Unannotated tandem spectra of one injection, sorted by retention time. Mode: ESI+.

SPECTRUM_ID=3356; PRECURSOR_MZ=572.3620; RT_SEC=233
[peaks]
46.049 : 50
65.083 : 50
68.055 : 50
76.019 : 50
179.201 : 50
311.280 : 50
338.981 : 100
340.276 : 100
368.281 : 50
387.299 : 50
398.147 : 43
400.318 : 43
402.009 : 43
408.479 : 43
411.310 : 43
411.470 : 43
411.935 : 43
412.945 : 43
414.973 : 43
415.711 : 43
425.094 : 43
425.323 : 50
439.731 : 43
443.278 : 50
445.298 : 43
448.043 : 43
448.897 : 43
450.288 : 43
450.995 : 50
451.984 : 50
452.803 : 43
452.991 : 43
453.168 : 43
454.677 : 43
454.974 : 43
512.012 : 50

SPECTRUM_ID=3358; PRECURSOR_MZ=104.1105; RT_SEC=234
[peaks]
42.035 : 7
42.959 : 3
43.912 : 3
44.052 : 18
45.037 : 28
47.913 : 3
50.017 : 3
52.030 : 3
53.038 : 3
54.902 : 3
56.052 : 7
57.896 : 3
58.068 : 68
59.076 : 7
60.081 : 100
60.946 : 3
62.897 : 3
69.974 : 3
77.044 : 7
78.044 : 11
78.901 : 3
79.083 : 3
80.050 : 3
83.070 : 3
86.100 : 4
88.986 : 3
89.987 : 3
93.866 : 3
99.029 : 3
104.113 : 15

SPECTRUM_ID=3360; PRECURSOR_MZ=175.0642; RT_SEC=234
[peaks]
41.041 : 2
43.028 : 2
44.049 : 2
49.915 : 2
54.986 : 3
57.060 : 2
58.069 : 6
60.057 : 14
60.993 : 2
61.981 : 2
67.983 : 2
69.049 : 2
70.066 : 100
71.050 : 2
72.084 : 6
73.070 : 2
77.982 : 2
80.104 : 2
91.050 : 3
97.042 : 3
98.066 : 3
98.969 : 3
102.040 : 2
112.097 : 6
115.037 : 3
118.096 : 2
120.070 : 2
128.968 : 2
130.100 : 6
131.080 : 2
132.047 : 6
134.021 : 2
137.035 : 2
137.861 : 2
157.042 : 6
158.099 : 3

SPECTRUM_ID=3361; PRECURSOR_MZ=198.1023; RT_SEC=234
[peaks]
54.988 : 6
71.955 : 5
98.978 : 100

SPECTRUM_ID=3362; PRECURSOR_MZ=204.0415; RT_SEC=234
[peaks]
55.984 : 15
56.968 : 30
58.067 : 7
58.983 : 7
65.965 : 22
67.981 : 100
70.067 : 15
71.957 : 7
72.962 : 15
79.980 : 7
81.035 : 15
81.999 : 15
84.045 : 22
96.046 : 7
97.035 : 7
98.072 : 7
98.977 : 37
102.970 : 37
109.029 : 15
112.981 : 7
123.082 : 7
130.068 : 15
131.074 : 6
131.962 : 7
132.990 : 7
134.996 : 7
138.067 : 7
144.067 : 7
144.981 : 15
157.049 : 7
158.032 : 22
159.019 : 7
176.045 : 7
186.028 : 30
190.027 : 44
190.131 : 7

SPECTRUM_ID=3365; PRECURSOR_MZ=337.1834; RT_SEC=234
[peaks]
42.028 : 2
67.983 : 2
78.989 : 2
81.048 : 2
98.980 : 4
109.068 : 2
120.084 : 4
122.074 : 27
152.059 : 2
154.096 : 6
166.087 : 2
167.081 : 4
182.093 : 6
183.002 : 4
198.100 : 100
199.938 : 2
204.045 : 2
213.061 : 2
216.110 : 40
228.984 : 2
232.067 : 2
315.751 : 2
324.329 : 2

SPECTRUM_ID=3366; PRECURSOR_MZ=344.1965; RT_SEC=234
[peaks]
60.056 : 12
70.069 : 28
72.084 : 100
88.044 : 14
89.060 : 14
98.988 : 70
104.056 : 14
112.042 : 14
116.075 : 70
130.054 : 14
131.944 : 14
133.092 : 14
149.102 : 28
153.049 : 14
154.087 : 14
175.008 : 28
178.951 : 14
182.083 : 14
190.019 : 14
194.771 : 14
194.997 : 14
198.100 : 70
198.979 : 14
205.940 : 14
216.123 : 14
230.962 : 14
233.025 : 14
240.980 : 14
243.061 : 56
261.062 : 14
271.138 : 14
279.065 : 14
299.068 : 14
326.126 : 14
327.089 : 42
327.233 : 14

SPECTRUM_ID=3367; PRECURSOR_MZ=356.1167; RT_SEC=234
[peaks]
56.968 : 11
59.049 : 11
71.018 : 11
72.083 : 11
82.987 : 11
98.976 : 54
121.087 : 11
128.990 : 22
131.001 : 22
143.003 : 11
176.019 : 11
183.008 : 22
191.028 : 88
204.049 : 32
206.015 : 11
209.035 : 22
211.988 : 11
214.963 : 11
224.997 : 22
231.113 : 9
232.208 : 9
232.931 : 9
233.042 : 9
233.755 : 9
244.018 : 11
251.015 : 9
256.969 : 100
261.133 : 11
265.042 : 11
274.990 : 11
281.010 : 11
283.898 : 11
290.043 : 11
338.057 : 11
339.351 : 11
342.925 : 22

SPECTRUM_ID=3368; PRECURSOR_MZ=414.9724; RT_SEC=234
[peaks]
118.977 : 20
150.045 : 20
159.000 : 20
166.089 : 20
170.129 : 20
175.879 : 20
179.083 : 20
189.056 : 20
189.222 : 20
208.041 : 20
208.150 : 20
209.041 : 20
231.060 : 20
249.093 : 20
250.086 : 40
251.002 : 20
251.120 : 20
256.975 : 100
259.933 : 20
268.161 : 20
270.999 : 20
274.981 : 20
282.940 : 20
295.168 : 20
308.005 : 17
308.978 : 17
311.046 : 20
333.168 : 20
337.161 : 20
339.351 : 20
355.152 : 100
362.042 : 20
369.282 : 20
373.099 : 20
374.113 : 20
381.886 : 20

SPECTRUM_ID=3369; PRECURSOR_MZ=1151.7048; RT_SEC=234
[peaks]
75.906 : 6
154.048 : 6
155.968 : 6
184.824 : 6
187.923 : 6
204.029 : 6
256.964 : 6
297.879 : 6
314.102 : 6
320.715 : 6
356.056 : 6
368.199 : 6
396.259 : 6
397.031 : 6
412.813 : 6
447.064 : 6
517.346 : 6
556.425 : 6
631.655 : 6
661.969 : 5
678.355 : 6
782.087 : 6
961.533 : 6
1028.313 : 6
1031.985 : 6
1062.625 : 6
1069.204 : 6
1069.774 : 6
1093.248 : 6
1100.574 : 6
1120.722 : 6
1122.276 : 6
1127.720 : 6
1130.946 : 6
1146.087 : 6
1151.698 : 100

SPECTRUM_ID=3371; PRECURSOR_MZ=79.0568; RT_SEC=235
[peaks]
42.049 : 11
43.902 : 11
44.033 : 11
46.995 : 11
48.005 : 11
50.017 : 50
51.024 : 100
51.916 : 11
53.040 : 12
53.879 : 25
55.893 : 11
56.574 : 11
58.019 : 11
58.467 : 11
58.730 : 11
60.352 : 11
61.876 : 11
62.831 : 11
63.016 : 12
63.518 : 11
63.999 : 11
64.767 : 11
65.294 : 11
68.011 : 11
68.255 : 11
68.804 : 11
69.788 : 11
70.433 : 11
71.057 : 11
71.692 : 11
72.088 : 11
74.019 : 11
77.044 : 50
79.058 : 11

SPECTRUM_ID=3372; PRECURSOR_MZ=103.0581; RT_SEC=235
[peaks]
50.016 : 5
51.025 : 36
53.039 : 10
77.041 : 100
103.056 : 13

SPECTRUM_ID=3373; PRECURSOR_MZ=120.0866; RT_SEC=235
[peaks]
42.034 : 2
51.023 : 5
53.040 : 9
65.041 : 3
77.042 : 100
91.057 : 29
93.074 : 4
102.051 : 4
103.058 : 82
105.049 : 3
118.067 : 2
120.084 : 7

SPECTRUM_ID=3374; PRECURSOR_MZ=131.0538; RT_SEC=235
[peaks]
50.015 : 4
51.024 : 18
53.040 : 32
65.038 : 4
75.025 : 2
77.042 : 100
81.036 : 2
91.058 : 42
93.074 : 4
102.048 : 8
103.058 : 82
105.050 : 21
117.061 : 2
118.069 : 5
120.085 : 10

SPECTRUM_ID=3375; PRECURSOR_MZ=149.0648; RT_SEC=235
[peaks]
50.017 : 2
51.026 : 6
53.038 : 4
65.042 : 12
73.066 : 2
77.039 : 68
79.056 : 40
91.055 : 16
93.072 : 19
102.051 : 4
103.056 : 100
104.049 : 2
105.072 : 4
107.053 : 2
120.074 : 2
121.045 : 6
122.061 : 2
126.149 : 2
143.065 : 2

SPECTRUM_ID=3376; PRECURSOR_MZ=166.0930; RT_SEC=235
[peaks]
77.041 : 12
79.057 : 9
91.057 : 7
93.072 : 14
103.058 : 90
107.053 : 2
120.091 : 100

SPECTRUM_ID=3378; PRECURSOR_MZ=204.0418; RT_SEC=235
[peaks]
55.983 : 6
56.967 : 20
58.977 : 6
62.932 : 6
65.967 : 9
67.982 : 64
71.952 : 6
72.959 : 6
75.945 : 6
79.982 : 9
82.000 : 15
83.978 : 9
91.058 : 9
96.047 : 9
102.972 : 12
115.063 : 9
116.052 : 3
117.072 : 6
118.069 : 100
120.079 : 3
126.053 : 6
127.054 : 3
128.050 : 3
130.068 : 6
142.072 : 12
143.079 : 34
144.088 : 9
144.978 : 6
146.063 : 51
147.016 : 6
158.035 : 6
159.099 : 6
170.066 : 6
186.030 : 12
188.010 : 6
190.021 : 42

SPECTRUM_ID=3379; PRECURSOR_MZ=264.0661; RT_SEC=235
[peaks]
55.982 : 4
56.966 : 35
65.966 : 7
67.982 : 100
71.955 : 3
72.960 : 10
81.998 : 9
83.979 : 4
85.027 : 3
98.977 : 46
132.997 : 4
145.000 : 5
147.017 : 39
150.003 : 3
158.026 : 6
160.052 : 21
160.994 : 7
165.033 : 3
172.017 : 5
173.019 : 3
174.026 : 17
176.041 : 34
178.059 : 5
186.028 : 57
190.027 : 32
204.041 : 77
205.008 : 4
222.055 : 4

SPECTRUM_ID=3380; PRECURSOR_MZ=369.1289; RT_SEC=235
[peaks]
56.966 : 3
67.983 : 4
120.084 : 4
147.016 : 8
160.049 : 3
160.998 : 2
174.030 : 2
176.045 : 9
186.030 : 7
190.023 : 3
204.041 : 100
222.049 : 3
369.128 : 5

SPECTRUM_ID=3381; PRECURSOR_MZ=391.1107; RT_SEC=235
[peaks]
56.965 : 8
67.981 : 7
72.960 : 3
81.999 : 3
120.085 : 7
129.107 : 3
133.003 : 3
145.000 : 3
147.014 : 10
149.030 : 8
160.999 : 3
166.098 : 3
172.015 : 3
174.028 : 3
176.047 : 7
179.998 : 3
181.008 : 3
186.024 : 8
190.031 : 3
195.036 : 5
204.041 : 100
208.002 : 3
222.053 : 7
226.031 : 3
227.019 : 3
243.048 : 3
244.038 : 13
259.005 : 3
299.039 : 4
300.049 : 13
310.051 : 3
332.043 : 7
351.112 : 3
369.128 : 5
391.111 : 77

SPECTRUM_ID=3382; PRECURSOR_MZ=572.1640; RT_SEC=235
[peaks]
388.096 : 1
391.103 : 1
407.083 : 1
425.099 : 1
480.092 : 1
481.097 : 2
572.166 : 100

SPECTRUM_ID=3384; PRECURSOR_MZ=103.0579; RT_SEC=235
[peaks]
51.025 : 35
53.041 : 10
77.042 : 100
103.057 : 8

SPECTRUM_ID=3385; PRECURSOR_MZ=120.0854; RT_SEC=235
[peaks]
51.024 : 4
53.040 : 7
65.040 : 3
77.041 : 100
91.057 : 26
93.071 : 3
102.050 : 3
103.057 : 89
105.047 : 3
118.067 : 2
120.085 : 6

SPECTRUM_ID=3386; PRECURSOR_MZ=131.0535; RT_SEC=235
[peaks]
50.016 : 2
51.024 : 7
53.041 : 15
65.037 : 3
77.041 : 100
81.036 : 3
91.055 : 27
93.070 : 4
95.052 : 2
102.048 : 5
103.057 : 84
105.049 : 8
118.068 : 2
120.085 : 10

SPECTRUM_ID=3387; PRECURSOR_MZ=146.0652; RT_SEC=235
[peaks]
51.023 : 3
58.995 : 3
65.039 : 6
72.082 : 3
77.044 : 3
91.057 : 100
103.060 : 4
112.115 : 3
117.060 : 25
118.068 : 71

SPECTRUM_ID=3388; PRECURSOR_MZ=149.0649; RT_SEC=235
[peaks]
41.036 : 2
43.019 : 7
46.067 : 2
47.038 : 2
50.018 : 2
51.021 : 7
53.041 : 10
53.907 : 2
65.041 : 37
65.953 : 2
67.031 : 2
67.994 : 2
69.048 : 2
77.039 : 76
78.037 : 2
79.056 : 52
84.045 : 2
85.017 : 2
86.091 : 2
87.964 : 2
89.914 : 2
90.054 : 2
91.055 : 37
91.990 : 2
93.070 : 16
94.065 : 2
102.050 : 2
103.057 : 100
104.051 : 2
105.049 : 10
107.056 : 2
110.039 : 2
117.063 : 5
118.067 : 10
121.034 : 5
132.042 : 2

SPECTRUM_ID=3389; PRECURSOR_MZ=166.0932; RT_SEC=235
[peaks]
77.041 : 13
79.057 : 10
91.058 : 7
93.072 : 14
103.057 : 94
107.052 : 2
120.091 : 100

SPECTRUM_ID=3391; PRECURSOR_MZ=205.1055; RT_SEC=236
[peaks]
91.057 : 4
115.058 : 7
117.067 : 4
118.068 : 100
130.070 : 5
132.084 : 14
142.070 : 10
143.077 : 15
144.086 : 25
146.065 : 82
159.097 : 6
170.066 : 8
188.077 : 4

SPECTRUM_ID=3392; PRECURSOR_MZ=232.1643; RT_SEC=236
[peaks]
60.082 : 3
85.031 : 100

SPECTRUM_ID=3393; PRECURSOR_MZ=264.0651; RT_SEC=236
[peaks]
56.965 : 5
60.082 : 3
67.981 : 18
81.996 : 3
85.031 : 100
98.977 : 13
144.108 : 3
147.017 : 8
160.050 : 3
174.031 : 3
176.045 : 7
186.028 : 9
190.021 : 6
204.039 : 9

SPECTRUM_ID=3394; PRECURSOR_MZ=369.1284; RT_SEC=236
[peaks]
56.966 : 5
67.982 : 9
120.084 : 6
147.016 : 11
160.049 : 4
176.045 : 8
186.028 : 8
190.023 : 3
204.041 : 100
222.053 : 6
351.119 : 3
369.128 : 8

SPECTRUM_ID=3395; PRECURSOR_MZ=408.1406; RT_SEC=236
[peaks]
156.014 : 4
186.030 : 4
188.077 : 2
197.044 : 3
204.037 : 17
243.053 : 100
261.065 : 6
363.115 : 4
408.135 : 3

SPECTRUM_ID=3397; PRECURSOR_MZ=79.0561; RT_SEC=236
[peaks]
40.905 : 21
45.012 : 25
47.989 : 21
48.760 : 25
50.020 : 50
51.027 : 100
52.022 : 21
53.041 : 50
56.053 : 21
60.613 : 21
61.795 : 21
62.066 : 21
62.341 : 21
63.711 : 21
63.844 : 21
64.002 : 21
64.365 : 21
64.540 : 21
64.843 : 21
65.006 : 21
65.169 : 21
65.323 : 21
67.452 : 21
67.849 : 21
67.968 : 21
69.561 : 21
69.823 : 21
70.971 : 21
75.370 : 25
77.043 : 75
79.054 : 21

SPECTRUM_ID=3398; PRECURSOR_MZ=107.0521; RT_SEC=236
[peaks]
40.047 : 3
43.019 : 3
47.955 : 3
50.016 : 3
51.025 : 10
52.074 : 3
53.039 : 10
57.083 : 3
59.080 : 3
63.081 : 3
66.901 : 3
69.063 : 3
72.880 : 3
75.028 : 3
76.883 : 3
77.039 : 100
79.057 : 20
80.091 : 3
81.977 : 3
83.053 : 3
86.122 : 3
87.953 : 3
89.958 : 3
94.058 : 3
95.047 : 3
98.090 : 3
100.020 : 3
103.872 : 3
104.077 : 3
105.043 : 6

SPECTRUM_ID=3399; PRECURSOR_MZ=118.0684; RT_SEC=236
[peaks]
58.065 : 20
59.075 : 5
65.040 : 15
72.083 : 2
77.037 : 2
78.037 : 2
89.039 : 4
90.047 : 3
91.058 : 100
92.050 : 2
118.065 : 39

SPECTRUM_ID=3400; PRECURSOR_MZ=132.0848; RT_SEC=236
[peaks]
41.971 : 3
44.049 : 3
47.947 : 3
52.942 : 3
54.029 : 3
56.922 : 3
57.989 : 3
60.957 : 3
62.929 : 12
63.885 : 3
65.040 : 6
65.948 : 3
68.012 : 3
70.954 : 3
71.080 : 3
72.083 : 3
73.054 : 3
77.041 : 9
78.044 : 12
79.063 : 6
80.033 : 3
86.093 : 3
89.040 : 6
90.047 : 9
91.055 : 12
93.064 : 3
96.115 : 3
103.056 : 9
104.059 : 6
105.072 : 15
106.026 : 3
115.054 : 23
117.060 : 100
118.072 : 6
130.067 : 9
132.088 : 9

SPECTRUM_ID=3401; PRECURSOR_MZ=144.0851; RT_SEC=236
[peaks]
42.034 : 3
43.967 : 3
47.923 : 3
53.037 : 3
56.051 : 6
58.064 : 3
58.979 : 9
60.941 : 3
61.950 : 3
65.041 : 3
66.033 : 3
69.002 : 6
70.065 : 3
75.945 : 3
77.043 : 9
81.067 : 3
84.084 : 9
89.044 : 3
90.048 : 9
91.057 : 23
103.059 : 9
104.053 : 3
110.875 : 3
115.057 : 100
116.061 : 6
117.073 : 59
118.068 : 6
119.956 : 3
126.037 : 3
127.060 : 23
128.060 : 6
129.062 : 6
130.070 : 3
140.047 : 3
142.072 : 6
144.084 : 94

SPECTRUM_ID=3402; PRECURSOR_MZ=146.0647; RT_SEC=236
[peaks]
58.995 : 3
65.040 : 4
89.036 : 3
91.057 : 100
100.023 : 3
115.057 : 3
117.063 : 31
118.068 : 52
128.055 : 3
143.081 : 4
144.081 : 3

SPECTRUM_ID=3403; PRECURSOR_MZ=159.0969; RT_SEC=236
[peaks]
41.029 : 2
54.989 : 4
77.038 : 2
79.054 : 2
82.054 : 4
89.043 : 2
90.047 : 2
91.058 : 7
93.056 : 2
98.978 : 16
103.057 : 6
104.050 : 2
105.069 : 12
115.055 : 85
116.051 : 8
117.061 : 98
118.065 : 6
130.068 : 95
131.077 : 7
132.084 : 100
133.909 : 2
140.052 : 9
142.069 : 44
143.077 : 5
159.095 : 11

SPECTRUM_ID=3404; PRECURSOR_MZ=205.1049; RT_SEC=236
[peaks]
91.057 : 5
115.058 : 7
117.069 : 5
118.068 : 100
130.070 : 6
132.084 : 16
142.069 : 8
143.077 : 15
144.086 : 23
146.065 : 90
159.097 : 5
170.066 : 9
188.079 : 4

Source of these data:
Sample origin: Homo sapiens
MS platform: ABI Sciex 6600 TripleTOF
Study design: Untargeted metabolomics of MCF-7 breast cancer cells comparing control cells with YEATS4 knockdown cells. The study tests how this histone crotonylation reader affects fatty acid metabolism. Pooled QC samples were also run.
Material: breast cancer cells
Genotype: YEATS4 knockdown
Strain: MCF-7
Sample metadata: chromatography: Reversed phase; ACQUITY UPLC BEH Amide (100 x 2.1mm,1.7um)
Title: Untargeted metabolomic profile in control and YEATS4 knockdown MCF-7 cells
